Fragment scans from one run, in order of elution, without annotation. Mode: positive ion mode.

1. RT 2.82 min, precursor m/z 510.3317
[101.9495,159]
[114.0931,200]
[116.0738,197]
[144.0746,159]
[148.0964,130]
[165.0832,141]
[169.1367,309]
[171.1473,168]
[181.0939,164]
[199.0773,155]
[199.1193,168]
[199.1434,220]
[200.1554,198]
[211.1482,141]
[213.1271,999]
[218.0996,180]
[325.1752,139]
[363.1622,164]
[393.2102,220]
[412.0845,139]
[466.3056,136]
[483.2252,139]

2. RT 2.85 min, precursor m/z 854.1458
[232.9614,63]
[233.1266,127]
[303.1092,62]
[306.1139,66]
[326.1076,60]
[379.1629,61]
[430.9932,72]
[434.1751,57]
[435.1437,64]
[436.1148,60]
[436.1555,57]
[456.8436,85]
[465.1771,67]
[484.0511,63]
[516.9886,67]
[591.6661,62]
[619.0124,63]
[622.0236,135]
[643.9174,76]
[644.0093,999]
[645.0232,106]
[646.9847,62]

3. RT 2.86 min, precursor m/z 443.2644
[116.0724,76]
[120.0885,76]
[151.0745,97]
[165.0661,81]
[183.1124,97]
[212.1194,95]
[213.0879,157]
[217.0494,66]
[217.1271,63]
[231.1815,130]
[233.0918,63]
[233.1266,999]
[234.1275,93]
[251.1398,139]
[261.0285,71]
[274.1638,62]
[276.1664,109]
[281.1015,68]
[285.1120,70]
[292.0652,76]
[331.1795,77]
[355.0766,86]

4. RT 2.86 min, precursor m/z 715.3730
[233.1375,59]
[249.0947,94]
[286.1018,65]
[295.0966,531]
[296.0996,207]
[312.1164,79]
[313.1043,999]
[314.1099,85]
[331.1144,637]
[332.1098,74]
[332.1333,77]
[332.1893,54]
[392.6952,66]
[394.1686,55]
[398.1611,62]
[439.0677,61]
[459.2226,110]
[505.2479,95]
[507.2201,59]
[523.2374,63]
[556.2931,63]
[622.0048,75]

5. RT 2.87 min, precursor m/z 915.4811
[211.1504,90]
[285.0702,80]
[303.0854,113]
[304.0877,115]
[321.0908,426]
[323.0827,242]
[459.2297,203]
[460.2357,95]
[477.2419,160]
[495.0939,77]
[495.2027,454]
[496.2533,115]
[497.2113,282]
[498.2097,83]
[513.2159,999]
[514.2078,192]
[515.2224,208]
[531.2433,78]
[545.5675,96]
[564.4576,91]
[705.9769,311]
[706.9700,91]

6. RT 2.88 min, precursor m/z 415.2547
[99.0479,109]
[102.0909,105]
[115.0368,96]
[120.0932,106]
[123.1169,161]
[133.0863,113]
[144.9729,102]
[145.0569,194]
[160.0655,98]
[166.0872,177]
[177.1094,144]
[180.0323,97]
[202.1080,304]
[203.1092,86]
[207.0930,96]
[208.1016,101]
[211.1458,122]
[216.1250,999]
[217.1282,270]
[242.1491,87]
[299.0764,94]
[341.1322,115]

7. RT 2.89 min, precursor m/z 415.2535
[102.0907,470]
[120.0771,203]
[133.0889,629]
[159.0524,296]
[162.0920,172]
[189.0708,160]
[202.1075,999]
[208.0963,152]
[211.1468,156]
[212.0634,160]
[216.1237,573]
[217.0810,186]
[227.1085,161]
[228.1274,242]
[236.1134,170]
[239.0986,135]
[240.1503,191]
[255.0134,152]
[255.0366,149]
[255.0609,226]
[272.1440,188]
[359.2032,140]

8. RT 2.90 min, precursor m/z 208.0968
[103.0569,326]
[119.0416,33]
[120.0803,999]
[121.0829,156]
[121.1067,60]
[138.1165,74]
[167.8786,23]
[180.0330,48]

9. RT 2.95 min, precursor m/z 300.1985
[102.0945,508]
[115.0470,226]
[123.1128,664]
[142.1227,213]
[144.0616,122]
[145.0508,215]
[156.0929,180]
[159.0738,623]
[160.0599,181]
[177.0903,105]
[198.9793,117]
[202.1058,979]
[203.1099,158]
[211.1460,122]
[216.1237,999]
[217.1390,117]
[228.1201,248]
[239.0818,251]
[254.1389,146]
[283.1082,123]
[283.1764,107]
[298.3051,183]

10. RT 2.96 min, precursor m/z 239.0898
[127.0062,76]
[136.0011,105]
[136.0244,185]
[149.0418,131]
[153.1122,52]
[162.1300,157]
[166.9879,999]
[167.9896,322]
[168.9969,517]
[179.9978,125]
[191.9877,193]
[203.0498,129]
[210.0096,322]
[211.9982,82]
[219.9863,171]
[220.9873,131]
[221.9894,84]
[239.0933,259]

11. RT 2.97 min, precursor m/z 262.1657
[139.1062,217]
[159.0348,169]
[164.0993,358]
[172.0787,172]
[194.9566,212]
[203.1212,200]
[215.0809,147]
[216.9667,183]
[217.0812,999]
[217.1297,234]
[218.0810,491]
[219.0938,364]
[226.0103,195]
[244.0910,96]
[245.1296,181]

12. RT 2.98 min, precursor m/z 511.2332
[173.0904,41]
[197.1225,44]
[213.1221,199]
[214.1041,41]
[234.0794,48]
[240.1261,51]
[247.1243,37]
[254.0537,39]
[258.1125,41]
[267.0528,40]
[267.1138,999]
[268.1156,405]
[291.0506,66]
[296.1412,57]
[297.1521,56]
[298.1044,42]
[362.2190,55]
[382.0959,39]
[383.1819,44]
[409.1554,61]
[437.1881,42]
[467.4871,37]

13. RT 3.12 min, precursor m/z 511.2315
[141.1024,65]
[151.0583,57]
[171.1486,73]
[185.1377,61]
[191.0587,64]
[199.1422,61]
[208.8965,79]
[213.1219,89]
[214.1223,93]
[215.1347,57]
[257.1516,101]
[259.1006,71]
[261.1149,60]
[267.1110,999]
[268.1126,151]
[273.1299,65]
[282.1945,60]
[283.0995,79]
[327.1092,72]
[349.2064,57]
[379.4395,59]
[420.9941,61]

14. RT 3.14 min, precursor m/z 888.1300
[177.0655,85]
[191.0708,146]
[245.0922,151]
[265.0983,99]
[267.1114,177]
[268.1075,82]
[296.0645,108]
[385.0473,93]
[456.6599,82]
[538.5787,127]
[545.1693,83]
[556.2808,144]
[592.0640,144]
[602.6111,95]
[622.0338,89]
[640.0159,99]
[641.2302,106]
[644.0178,999]
[645.0093,143]
[648.1652,131]
[680.8674,86]
[813.8627,99]

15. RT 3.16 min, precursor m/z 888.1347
[119.0873,167]
[123.0466,251]
[221.0132,169]
[267.1138,315]
[296.1340,160]
[311.9567,251]
[381.0646,177]
[411.1642,156]
[417.2339,158]
[486.0768,165]
[546.8104,144]
[558.1855,186]
[568.7136,184]
[617.6569,150]
[644.0073,999]
[656.6032,144]
[673.1782,190]
[722.2120,173]
[799.0701,213]
[833.5887,167]
[876.9967,175]
[885.3694,156]

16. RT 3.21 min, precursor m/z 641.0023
[146.0813,75]
[149.1006,86]
[169.0029,102]
[271.0627,78]
[292.1432,93]
[293.1270,90]
[312.0742,96]
[399.1990,78]
[417.2462,100]
[432.2513,75]
[465.2077,80]
[475.6701,101]
[522.7990,79]
[540.0093,193]
[541.9944,98]
[562.0020,118]
[582.0084,117]
[592.7708,112]
[602.0240,999]
[603.0441,182]
[622.0234,80]
[640.9970,338]

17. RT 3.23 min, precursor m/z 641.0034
[236.1366,96]
[290.9851,134]
[300.1052,128]
[306.0974,158]
[306.1441,115]
[315.1786,95]
[320.1873,104]
[386.0865,93]
[417.4360,137]
[435.1706,141]
[457.1180,99]
[521.0151,95]
[522.3541,95]
[534.1481,114]
[559.2050,139]
[565.1400,105]
[583.0035,104]
[593.3722,171]
[602.0157,999]
[637.4157,158]
[638.4375,109]
[641.0104,270]

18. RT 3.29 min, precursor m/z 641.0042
[146.0739,206]
[201.1318,157]
[239.0750,156]
[270.9820,133]
[291.1092,141]
[337.0955,156]
[430.6660,159]
[454.1382,157]
[511.9351,180]
[517.9995,163]
[540.0005,135]
[556.3008,126]
[571.6880,129]
[581.9794,163]
[582.0281,326]
[598.3143,135]
[601.9500,141]
[602.0299,999]
[603.0270,410]
[604.0448,144]
[613.1121,152]
[631.5021,137]

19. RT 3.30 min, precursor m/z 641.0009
[116.0770,218]
[201.1286,142]
[307.8715,113]
[320.9916,132]
[331.8099,124]
[360.0151,106]
[392.1666,120]
[405.8947,169]
[455.9728,147]
[465.3216,112]
[498.0420,112]
[512.1108,104]
[514.4661,104]
[527.2087,149]
[566.1151,127]
[585.1149,104]
[599.9536,104]
[602.0201,999]
[603.0145,144]
[603.0762,101]
[606.9767,100]
[641.0103,464]

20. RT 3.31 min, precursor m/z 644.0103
[214.0177,135]
[237.0986,137]
[260.1652,164]
[327.0688,141]
[329.9425,139]
[352.0089,131]
[355.0830,153]
[393.9827,124]
[403.4903,166]
[442.8960,124]
[448.1164,294]
[495.2281,137]
[503.2322,137]
[519.9357,159]
[580.0418,152]
[583.3141,283]
[602.0190,325]
[603.0276,265]
[605.7968,150]
[615.3031,150]
[622.0355,232]
[644.0079,999]

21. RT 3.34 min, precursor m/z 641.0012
[103.0968,76]
[144.0993,65]
[227.9119,71]
[260.1213,77]
[268.1309,85]
[424.0280,80]
[439.3719,85]
[457.9949,91]
[470.1924,99]
[515.1599,81]
[540.0073,76]
[559.9517,74]
[562.0327,77]
[571.0995,104]
[581.9335,82]
[581.9914,81]
[602.0287,999]
[603.0374,192]
[619.9553,93]
[622.0013,68]
[635.2799,66]
[637.9577,69]

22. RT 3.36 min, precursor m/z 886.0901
[238.9159,103]
[261.1572,95]
[265.0701,999]
[266.0737,151]
[273.1137,74]
[373.0478,82]
[419.1458,95]
[444.9450,106]
[451.5330,76]
[527.1452,95]
[537.5890,113]
[599.3458,90]
[604.1047,81]
[622.0200,86]
[633.9981,102]
[644.0070,422]
[645.0328,89]
[650.5941,97]
[703.1222,78]
[745.2816,145]
[756.9450,77]
[817.6641,89]

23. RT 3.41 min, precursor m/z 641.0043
[197.1313,207]
[233.0775,212]
[255.1143,181]
[268.8410,215]
[299.1889,246]
[313.1954,233]
[343.1715,181]
[359.1796,272]
[362.1244,406]
[371.0879,223]
[372.1638,176]
[381.1595,259]
[382.9578,212]
[439.2401,274]
[515.9435,176]
[548.9326,220]
[560.3018,184]
[579.3202,186]
[590.2708,228]
[602.0270,999]
[602.0820,261]
[641.0031,199]

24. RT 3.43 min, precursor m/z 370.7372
[116.0644,240]
[124.0807,601]
[131.0679,194]
[133.0869,999]
[135.0977,232]
[140.0668,191]
[174.1072,214]
[177.1133,699]
[213.0512,196]
[217.0436,262]
[229.0083,278]
[270.9482,433]
[276.9966,293]
[287.9701,178]
[300.0533,191]
[341.9888,240]

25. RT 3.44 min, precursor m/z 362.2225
[102.0645,282]
[124.0819,320]
[129.0218,78]
[133.0861,999]
[134.0920,218]
[158.0645,148]
[161.0716,117]
[165.1270,107]
[177.1129,173]
[206.9376,86]
[211.8448,117]
[218.0615,133]
[219.1142,119]
[233.1531,109]
[239.1472,115]
[253.0712,109]
[261.1019,163]
[282.8429,88]
[301.0197,89]
[323.8014,98]
[351.7318,96]
[360.2381,143]

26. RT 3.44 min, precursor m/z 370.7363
[112.0781,134]
[120.0844,130]
[124.0860,118]
[125.9932,103]
[133.0862,999]
[137.0222,93]
[138.9809,90]
[157.0977,97]
[171.0681,102]
[177.1151,91]
[208.0539,150]
[213.0196,87]
[237.0359,89]
[252.0849,152]
[267.9879,97]
[270.9659,91]
[272.7190,158]
[293.1841,86]
[299.9788,315]
[303.0147,90]
[349.9729,110]
[361.2000,90]

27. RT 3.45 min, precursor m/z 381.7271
[102.0929,282]
[121.0730,216]
[130.0472,292]
[133.0874,579]
[156.0822,199]
[159.0929,204]
[166.0898,361]
[177.1157,999]
[178.0842,196]
[199.1006,302]
[221.1235,228]
[240.1106,422]
[243.1367,201]
[251.0641,211]
[254.0899,204]
[256.2863,258]
[277.0941,240]
[281.0311,258]
[287.1407,231]
[295.1884,285]
[331.8293,238]
[359.6876,275]

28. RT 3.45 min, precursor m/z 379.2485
[111.0747,300]
[125.0598,255]
[133.0851,338]
[144.0769,494]
[162.0416,272]
[173.1329,285]
[174.0727,300]
[177.1156,858]
[177.1801,230]
[185.0770,222]
[189.9610,217]
[191.0634,999]
[195.1249,260]
[207.0569,214]
[218.1044,426]
[227.1075,240]
[240.1147,409]
[314.8682,227]
[321.1284,220]
[331.1133,242]
[337.1749,300]
[359.1895,255]

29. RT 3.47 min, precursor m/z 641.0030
[165.0011,131]
[268.1755,101]
[331.0848,101]
[341.2555,100]
[352.0093,107]
[357.1772,98]
[434.9387,126]
[456.0049,101]
[470.8202,103]
[509.0242,106]
[519.0959,151]
[523.5010,134]
[539.9979,114]
[562.0498,117]
[589.1949,171]
[602.0226,999]
[603.0418,115]
[621.9354,96]
[622.0339,191]
[638.0140,95]
[638.2694,103]
[641.0027,311]

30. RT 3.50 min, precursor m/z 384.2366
[102.0678,78]
[124.0790,74]
[129.0862,60]
[133.0854,231]
[137.1003,58]
[155.9813,67]
[156.1375,201]
[157.1702,66]
[177.1080,135]
[178.1169,180]
[183.1493,514]
[184.1709,98]
[186.1470,122]
[194.0718,89]
[199.1418,60]
[199.9574,65]
[200.1330,63]
[205.1304,999]
[237.0622,61]
[253.1109,84]
[295.1927,59]
[376.2273,62]

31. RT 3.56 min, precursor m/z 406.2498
[115.0727,157]
[117.0988,198]
[123.1221,130]
[133.0881,999]
[142.0681,112]
[177.1161,132]
[194.0668,121]
[195.9658,107]
[207.0818,104]
[218.1361,92]
[221.1313,97]
[237.1518,94]
[245.0989,112]
[247.0990,107]
[260.0709,104]
[262.1207,121]
[278.0921,92]
[297.0385,124]
[304.9703,120]
[341.2106,107]
[348.1156,110]
[361.2465,92]

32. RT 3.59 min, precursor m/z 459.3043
[113.1149,153]
[120.0455,199]
[131.0731,210]
[133.0881,999]
[171.0586,178]
[175.0995,238]
[177.1013,199]
[192.0559,163]
[207.0716,121]
[221.1167,148]
[238.0832,172]
[295.0919,121]
[303.1497,191]
[308.0910,148]
[318.2068,146]
[343.9914,157]
[352.0122,129]
[355.1112,134]
[371.1893,131]
[416.0045,117]
[416.1478,178]
[425.2123,176]

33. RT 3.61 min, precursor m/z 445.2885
[102.0667,509]
[124.0827,209]
[131.0693,252]
[133.0877,999]
[134.0941,183]
[143.9967,170]
[161.1106,207]
[166.0986,173]
[167.0898,324]
[177.1138,546]
[199.0885,231]
[199.1182,317]
[201.1082,211]
[209.1729,192]
[221.1445,246]
[249.1185,168]
[265.0658,235]
[269.0587,199]
[310.8088,205]
[315.1524,242]
[371.2232,194]
[392.2250,229]

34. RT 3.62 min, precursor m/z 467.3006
[102.0718,83]
[113.0601,51]
[124.0846,66]
[132.0662,48]
[133.0872,999]
[144.0820,115]
[151.0876,68]
[155.1001,57]
[161.1103,44]
[175.1037,51]
[177.1117,485]
[218.0948,104]
[221.1421,181]
[239.1431,55]
[240.1062,56]
[265.1545,44]
[283.1882,80]
[284.1310,48]
[305.1602,55]
[309.1892,85]
[327.1989,84]
[447.2303,72]

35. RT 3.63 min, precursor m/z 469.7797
[124.0828,111]
[131.0704,165]
[131.0887,109]
[133.0860,790]
[134.0932,104]
[144.0798,210]
[155.0979,136]
[166.0860,171]
[175.1001,214]
[177.1133,999]
[178.1160,155]
[179.1235,109]
[221.1429,304]
[233.0741,161]
[240.1201,200]
[243.1520,153]
[265.1675,132]
[309.1853,120]
[309.2014,111]
[311.2068,103]
[435.2259,122]
[447.2361,238]

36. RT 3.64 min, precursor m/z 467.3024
[131.0732,154]
[133.0863,999]
[134.0743,108]
[134.0887,110]
[135.1089,102]
[144.0797,132]
[146.0904,161]
[175.0778,95]
[175.0942,142]
[177.1121,868]
[178.1187,165]
[188.0979,95]
[196.0841,109]
[219.1212,137]
[221.1342,256]
[222.1351,98]
[225.0865,98]
[262.1336,123]
[277.0977,120]
[303.0878,96]
[309.1661,99]
[318.2383,106]

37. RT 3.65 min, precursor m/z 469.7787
[102.0654,216]
[133.0854,999]
[159.0802,144]
[166.0920,354]
[170.0626,196]
[177.1104,823]
[188.0967,207]
[211.0852,174]
[215.0916,149]
[221.1360,160]
[241.1513,151]
[256.1801,155]
[261.1215,160]
[269.1384,144]
[283.1765,147]
[285.1733,155]
[299.0104,162]
[306.1647,201]
[313.2185,151]
[347.0356,176]
[369.1102,165]
[447.7365,176]

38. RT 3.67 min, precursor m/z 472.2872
[102.0702,151]
[110.0743,72]
[113.0620,213]
[119.0940,69]
[124.0801,293]
[132.0650,91]
[133.0859,999]
[133.1643,62]
[135.0971,67]
[137.0993,61]
[141.0238,64]
[159.1003,71]
[163.0628,78]
[171.1154,67]
[177.1123,352]
[213.1261,76]
[221.1440,74]
[278.1261,73]
[289.0648,60]
[309.1914,69]
[331.2077,71]
[395.0771,69]

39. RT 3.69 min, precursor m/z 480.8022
[102.0681,129]
[125.0822,147]
[133.0866,999]
[177.1086,109]
[179.0584,137]
[203.1084,102]
[221.1410,162]
[229.0103,100]
[230.0414,113]
[235.0844,114]
[252.9165,106]
[255.0668,110]
[318.0631,130]
[324.0752,101]
[326.1155,107]
[339.2028,130]
[341.2356,121]
[389.9862,171]
[397.1267,101]
[429.2719,114]
[442.1307,119]
[479.1917,139]

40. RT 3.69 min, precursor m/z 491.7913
[102.0708,438]
[110.0689,170]
[111.0593,177]
[124.0842,334]
[131.0761,140]
[133.0848,999]
[134.0831,169]
[135.1097,151]
[177.1157,340]
[178.1129,228]
[188.1116,132]
[199.1001,135]
[219.1393,143]
[221.1370,426]
[231.0068,132]
[235.1078,157]
[253.1018,141]
[271.1281,186]
[293.1060,189]
[303.1329,143]
[325.1359,247]
[339.0386,153]

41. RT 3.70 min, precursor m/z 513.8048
[102.0678,139]
[117.0914,55]
[124.0808,205]
[131.0670,39]
[133.0867,999]
[144.0785,173]
[146.0951,47]
[166.0935,102]
[177.1109,620]
[178.1156,62]
[210.1139,49]
[221.1368,225]
[222.1452,44]
[239.1557,37]
[261.1266,41]
[265.1625,64]
[283.1726,52]
[309.1936,44]
[331.1775,50]
[375.2086,66]
[491.2512,41]
[507.2757,37]

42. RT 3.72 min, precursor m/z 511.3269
[117.0455,200]
[122.0662,300]
[131.0725,151]
[133.0855,999]
[134.0980,191]
[144.0737,240]
[155.1004,162]
[164.1240,249]
[166.0915,233]
[177.1119,572]
[188.1052,267]
[196.1008,138]
[199.1228,198]
[219.1233,134]
[221.1432,251]
[226.1112,154]
[239.1599,150]
[257.1236,144]
[265.1695,238]
[353.2174,166]
[391.1887,191]
[459.2766,137]

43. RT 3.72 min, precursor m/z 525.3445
[123.1209,215]
[133.0849,999]
[170.8561,197]
[177.1182,474]
[178.1180,351]
[190.0431,305]
[195.1383,183]
[221.1514,391]
[235.0958,224]
[266.1638,190]
[293.1050,224]
[301.1471,197]
[310.1249,208]
[317.0798,234]
[328.1607,261]
[356.6751,338]
[410.6572,183]
[435.0905,224]
[445.0894,176]
[454.8125,194]
[491.2888,217]
[502.7249,183]

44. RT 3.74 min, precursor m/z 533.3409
[102.0699,74]
[117.0977,57]
[124.0832,163]
[133.0880,999]
[134.0906,68]
[144.0774,124]
[146.0961,40]
[155.1035,58]
[166.0966,61]
[175.0959,49]
[177.1151,496]
[178.1191,51]
[188.1122,63]
[195.1342,49]
[199.0958,48]
[199.1292,57]
[221.1439,130]
[265.1634,42]
[283.1719,46]
[305.1711,41]
[309.1930,48]
[349.1886,42]

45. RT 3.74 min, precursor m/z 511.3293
[126.9846,153]
[133.0886,999]
[141.0901,132]
[177.0846,163]
[177.1062,208]
[178.1102,239]
[196.8138,180]
[199.0958,191]
[219.1184,151]
[221.1459,265]
[243.1506,144]
[265.0857,132]
[291.0034,132]
[309.1912,200]
[328.1624,131]
[335.1344,230]
[336.1734,189]
[337.1201,169]
[382.1621,151]
[391.2029,167]
[392.0543,141]
[423.0045,174]

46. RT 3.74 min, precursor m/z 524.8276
[102.0686,188]
[111.0829,44]
[113.0613,74]
[117.0913,45]
[122.0604,41]
[124.0786,45]
[131.0727,99]
[132.0688,55]
[133.0860,999]
[134.0859,69]
[135.0942,60]
[144.0747,38]
[146.0930,80]
[177.1129,481]
[178.1179,67]
[195.1199,40]
[199.1284,76]
[221.1445,67]
[222.1404,52]
[271.1433,40]
[417.2771,39]
[463.2444,44]

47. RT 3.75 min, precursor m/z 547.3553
[133.0679,169]
[133.0888,999]
[159.0997,154]
[167.1248,139]
[177.1213,497]
[178.0985,185]
[203.1158,128]
[219.1340,139]
[228.1283,137]
[312.1116,167]
[347.2097,124]
[390.1076,145]
[395.2296,124]
[414.1353,159]
[421.0876,124]
[436.9871,163]
[438.9657,133]
[441.2002,122]
[446.9887,126]
[460.9669,172]
[478.1904,241]
[513.2357,145]

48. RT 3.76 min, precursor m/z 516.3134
[102.0647,98]
[115.0804,115]
[115.9573,113]
[117.0927,97]
[133.0872,999]
[134.0895,83]
[159.1032,96]
[177.1121,366]
[178.1370,119]
[200.8900,117]
[211.0197,91]
[211.0717,112]
[215.1259,83]
[265.1558,104]
[267.1074,95]
[344.1412,100]
[371.0955,76]
[422.0158,104]
[431.0599,79]
[449.0706,88]
[457.2049,84]
[516.3058,145]

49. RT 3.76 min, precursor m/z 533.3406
[107.0767,85]
[117.0993,90]
[124.0815,148]
[133.0871,999]
[134.0911,169]
[143.0051,99]
[144.0765,191]
[159.1100,149]
[162.0905,117]
[166.0804,133]
[175.1064,185]
[177.1121,610]
[199.1020,94]
[199.1306,102]
[221.1413,297]
[283.1876,107]
[309.1974,111]
[399.1786,88]
[435.2193,98]
[450.1913,95]
[525.2654,100]
[527.3102,84]

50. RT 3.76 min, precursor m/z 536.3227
[102.0707,159]
[124.0841,262]
[132.0744,94]
[133.0848,999]
[134.0927,133]
[144.0782,251]
[159.1005,131]
[166.0905,150]
[174.0787,91]
[175.0963,171]
[177.1106,731]
[188.1021,123]
[193.0177,131]
[210.1248,97]
[213.1303,115]
[221.1391,691]
[232.1385,104]
[265.1654,242]
[283.1782,99]
[345.0313,92]
[391.1949,101]
[401.1674,92]

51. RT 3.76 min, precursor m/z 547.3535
[113.0575,61]
[115.0593,67]
[131.0809,65]
[133.0856,999]
[146.0900,68]
[155.1050,79]
[158.0813,64]
[166.0899,78]
[175.1077,64]
[177.1148,507]
[219.1273,51]
[221.1380,234]
[229.0352,58]
[263.1393,100]
[265.1655,98]
[283.1709,70]
[287.1488,53]
[313.0958,58]
[377.8321,62]
[419.2196,85]
[485.0640,62]
[545.2410,59]

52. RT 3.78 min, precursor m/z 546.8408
[102.0708,139]
[102.1055,58]
[113.0608,74]
[115.0734,50]
[117.0975,65]
[124.0757,87]
[131.0774,110]
[133.0873,999]
[134.0900,117]
[144.0804,148]
[146.0956,48]
[166.0939,44]
[175.1044,70]
[177.1163,500]
[178.1162,109]
[188.1048,46]
[199.0965,69]
[221.1397,148]
[265.1725,51]
[266.1664,59]
[309.1967,54]
[435.2166,58]

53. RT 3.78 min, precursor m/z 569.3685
[113.0658,232]
[117.0957,204]
[131.0689,260]
[133.0862,999]
[134.0892,264]
[171.1157,145]
[177.1093,339]
[178.1138,196]
[213.1224,143]
[223.1593,169]
[263.1455,246]
[309.1953,258]
[353.2243,206]
[356.9427,182]
[358.0808,188]
[364.8596,194]
[412.9903,192]
[454.0793,143]
[485.0503,178]
[525.0246,147]
[535.2894,157]
[538.2997,214]

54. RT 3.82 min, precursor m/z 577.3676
[111.0748,57]
[115.0751,66]
[124.0843,67]
[131.0715,81]
[133.0858,999]
[144.0765,108]
[146.0972,61]
[166.0908,60]
[175.0945,77]
[177.1114,519]
[188.1129,82]
[210.1188,81]
[221.1480,189]
[265.1131,63]
[265.1651,212]
[284.1728,57]
[309.1914,128]
[331.1739,82]
[388.2896,77]
[393.2116,64]
[560.3272,58]
[568.8730,109]

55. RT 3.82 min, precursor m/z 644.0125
[156.8864,309]
[275.0810,247]
[290.9901,330]
[319.1435,271]
[323.2824,336]
[353.0903,295]
[357.9623,271]
[385.2113,254]
[417.0125,288]
[436.0033,285]
[477.9773,251]
[482.7861,244]
[515.0114,306]
[542.0374,288]
[563.0385,299]
[582.0536,268]
[582.3380,402]
[590.3174,330]
[602.0289,999]
[603.0098,478]
[603.0602,398]
[606.7845,316]

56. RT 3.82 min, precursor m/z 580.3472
[102.0655,251]
[113.0672,125]
[124.0836,158]
[131.0706,166]
[133.0869,999]
[134.0985,102]
[144.0719,179]
[155.0928,96]
[166.0828,264]
[175.1088,103]
[177.1187,899]
[178.1276,89]
[188.1033,149]
[196.1400,93]
[199.1225,161]
[219.1226,84]
[221.1385,575]
[222.1636,114]
[287.1411,114]
[332.1993,80]
[347.1680,127]
[463.2657,84]

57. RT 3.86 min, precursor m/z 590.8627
[102.0692,90]
[117.0960,120]
[133.0881,999]
[134.0712,82]
[134.0912,78]
[143.0745,76]
[159.1002,80]
[174.0711,85]
[175.0918,78]
[177.1153,696]
[178.1137,99]
[245.0543,116]
[247.0482,105]
[254.0977,78]
[267.2025,84]
[276.1436,113]
[322.0922,105]
[338.0089,87]
[351.1399,87]
[415.2697,69]
[459.1052,69]
[540.2746,84]

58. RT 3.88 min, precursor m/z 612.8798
[102.0706,84]
[117.0931,54]
[124.0835,123]
[133.0869,999]
[146.0997,46]
[155.1058,56]
[159.1035,55]
[166.0864,59]
[170.9604,35]
[175.0934,68]
[177.1125,509]
[199.1229,58]
[221.1350,133]
[222.1412,47]
[231.1208,56]
[265.1642,51]
[266.1663,41]
[283.1785,68]
[309.1882,55]
[353.2160,59]
[479.2474,54]
[612.8715,57]

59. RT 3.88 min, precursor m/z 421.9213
[116.0715,229]
[133.0847,999]
[134.0932,257]
[137.0614,341]
[152.0645,395]
[177.1137,415]
[204.1122,260]
[218.0932,240]
[221.1410,270]
[227.1115,319]
[240.1187,563]
[277.0909,245]
[303.1109,262]
[309.1881,308]
[309.6646,245]
[313.2263,293]
[380.6938,252]
[388.1485,232]
[393.2080,283]
[399.2610,237]
[399.9107,242]
[420.2315,362]

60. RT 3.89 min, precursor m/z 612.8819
[117.0931,139]
[124.0802,152]
[131.0876,110]
[133.0873,999]
[134.1152,93]
[144.0741,135]
[146.0901,106]
[177.1113,404]
[178.1190,111]
[209.1317,123]
[219.1268,166]
[221.1360,139]
[223.1408,147]
[232.1344,99]
[241.2014,108]
[326.2272,96]
[375.2064,97]
[397.2405,94]
[408.9041,137]
[463.2590,98]
[581.3542,96]
[611.3361,130]

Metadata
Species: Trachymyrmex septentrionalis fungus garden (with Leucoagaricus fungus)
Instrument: maXis
Material: fungus garden
Setting: North Carolina (colony collection site)
Health: healthy
Method: UPLC C18 reversed phase, maXis Q-TOF, ESI positive
Latitude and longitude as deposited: 34.58 N, 78.45 W
Extract: dichloromethane-methanol 2:1
Title: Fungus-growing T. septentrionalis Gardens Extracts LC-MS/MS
